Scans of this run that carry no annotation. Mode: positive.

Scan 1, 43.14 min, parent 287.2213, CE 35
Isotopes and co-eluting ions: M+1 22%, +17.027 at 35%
125.0275/77 135.0406/38 160.8118/64 163.1956/41 169.0474/56 174.9838/170 177.1468/44 186.9800/93 197.1552/243 212.2020/41 222.9009/95 225.0512/442 238.8328/67 241.1374/272 246.0516/214 266.8189/42 269.2466/999 270.1662/76

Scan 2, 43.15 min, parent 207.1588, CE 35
88.8907/209 133.0310/534 145.0773/354 151.0011/999 163.0388/22 189.1417/102

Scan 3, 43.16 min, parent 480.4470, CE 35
136.0835/41 210.0453/53 324.2495/220 369.8971/111 376.0674/96 377.8785/148 391.0483/133 420.4208/122 434.0851/88 434.9316/76 438.8138/244 444.0574/101 462.2939/999 470.9233/139

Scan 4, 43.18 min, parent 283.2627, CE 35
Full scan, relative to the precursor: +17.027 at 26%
94.9419/320 109.0790/163 121.1209/85 123.0795/89 135.1433/120 149.1876/160 155.0976/60 164.9982/94 177.1553/70 191.1361/88 213.2100/69 225.0694/141 237.0865/67 242.0793/848 247.1506/587 259.8242/88 265.2190/999 266.9679/74

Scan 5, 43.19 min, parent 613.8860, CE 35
357.9858/198 462.9900/845 483.1946/707 497.6028/999 530.6351/230 537.7859/134 553.7893/858 586.2261/134 596.0972/615 598.7208/118

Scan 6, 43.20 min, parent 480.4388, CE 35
138.0416/215 293.0381/204 310.7633/196 332.2220/168 347.9363/281 382.0886/324 392.8822/403 399.3065/158 403.2631/148 406.4186/371 416.8422/167 421.7284/283 435.2891/175 439.0071/196 458.4660/271 459.8026/327 462.3116/501 463.1293/999

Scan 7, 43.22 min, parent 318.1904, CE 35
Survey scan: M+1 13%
103.0825/79 117.0969/80 140.9834/120 169.0194/145 171.9601/168 186.1552/137 212.7907/114 228.7630/104 237.1414/260 246.7812/141 255.1326/343 259.3214/163 273.0178/551 276.9880/600 282.8442/264 286.9177/137 299.9290/606 300.9615/999

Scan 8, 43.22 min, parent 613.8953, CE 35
239.0313/455 355.9100/788 448.8870/344 496.7369/542 534.9630/287 538.3026/427 555.3901/344 562.3276/894 568.2120/615 573.7748/289 578.1514/579 585.5806/319 595.3693/999 596.5167/594 600.6899/692

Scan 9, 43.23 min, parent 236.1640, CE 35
150.9655/91 166.0961/999 221.0775/33

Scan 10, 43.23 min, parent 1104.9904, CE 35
948.1776/999 1086.8514/627

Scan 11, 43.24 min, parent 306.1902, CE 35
97.0024/78 142.9490/207 177.1767/81 187.0727/212 195.0024/108 203.1854/94 214.9754/100 224.9837/97 227.0257/112 228.2812/99 231.9825/91 243.0470/999 260.8276/713 264.9355/397 271.0771/150 275.0926/157 288.3190/952 289.1691/810

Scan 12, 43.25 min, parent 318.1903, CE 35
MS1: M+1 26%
136.9626/192 197.0853/88 227.8295/153 237.0378/209 251.0457/112 254.1026/185 254.9135/668 260.2680/109 262.1678/90 269.2335/260 272.2948/493 273.1150/511 275.0707/141 276.9448/506 282.9664/287 295.1838/97 300.1988/999 301.1289/768

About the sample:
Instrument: LTQ-FT (Thermo Fisher Scientific)
Run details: blank or medium control
Title: LC-MS analysis of parsley
